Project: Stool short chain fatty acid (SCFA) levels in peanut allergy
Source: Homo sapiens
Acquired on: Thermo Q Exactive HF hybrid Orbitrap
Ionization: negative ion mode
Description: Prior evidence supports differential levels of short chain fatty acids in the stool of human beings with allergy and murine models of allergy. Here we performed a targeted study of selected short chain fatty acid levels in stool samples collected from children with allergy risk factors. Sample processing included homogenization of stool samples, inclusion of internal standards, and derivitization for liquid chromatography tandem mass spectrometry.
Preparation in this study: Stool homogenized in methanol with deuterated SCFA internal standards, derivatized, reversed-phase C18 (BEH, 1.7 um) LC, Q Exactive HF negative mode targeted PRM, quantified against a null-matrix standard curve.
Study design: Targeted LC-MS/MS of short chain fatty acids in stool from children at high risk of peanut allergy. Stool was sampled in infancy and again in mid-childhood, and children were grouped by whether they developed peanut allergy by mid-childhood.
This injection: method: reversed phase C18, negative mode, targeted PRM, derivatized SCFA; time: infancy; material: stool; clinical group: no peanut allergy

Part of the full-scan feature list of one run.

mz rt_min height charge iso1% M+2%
344.1479 10.46 5.1e4 - - -
255.1103 10.46 5.0e4 - - -
252.0740 10.46 4.8e4 - - -
174.0301 10.47 6.2e4 - - -
229.0922 10.47 5.2e4 - - -
161.0654 10.47 5.1e4 - - -
165.0297 10.47 4.9e4 - - -
319.1064 10.47 4.7e4 - - -
363.1329 10.51 6.3e4 - - -
203.1046 10.51 6.1e4 - - -
381.1434 10.51 6.0e4 - - -
318.1216 10.51 5.7e4 - - -
256.1032 10.51 5.5e4 - - -
227.0574 10.51 5.4e4 - - -
242.0874 10.51 5.2e4 - - -
263.0788 10.51 4.7e4 - - -
349.1533 10.52 7.1e4 - - -
367.1276 10.52 6.2e4 - - -
180.0520 10.52 6.0e4 - - -
282.0999 10.52 6.0e4 - - -
189.0606 10.52 5.9e4 - - -
392.1595 10.52 5.8e4 - - -
160.0872 10.52 5.8e4 - - -
341.1120 10.52 5.1e4 - - -
356.1480 10.52 4.8e4 - - -
254.0898 10.52 6.0e4 - - -
324.1328 10.52 6.0e4 - - -
180.0884 10.52 5.8e4 - - -
302.1260 10.52 5.5e4 - - -
229.0498 10.52 5.3e4 - - -
187.0734 10.53 1.9e5 - - -
185.0573 10.53 7.4e4 - - -
150.0300 10.53 7.1e4 - - -
331.1164 10.53 6.9e4 - - -
198.0516 10.53 6.6e4 - - -
352.1279 10.53 6.3e4 - - -
299.1012 10.53 6.1e4 - - -
328.1530 10.53 5.9e4 - - -
174.0859 10.53 5.7e4 - - -
372.1429 10.53 5.0e4 - - -
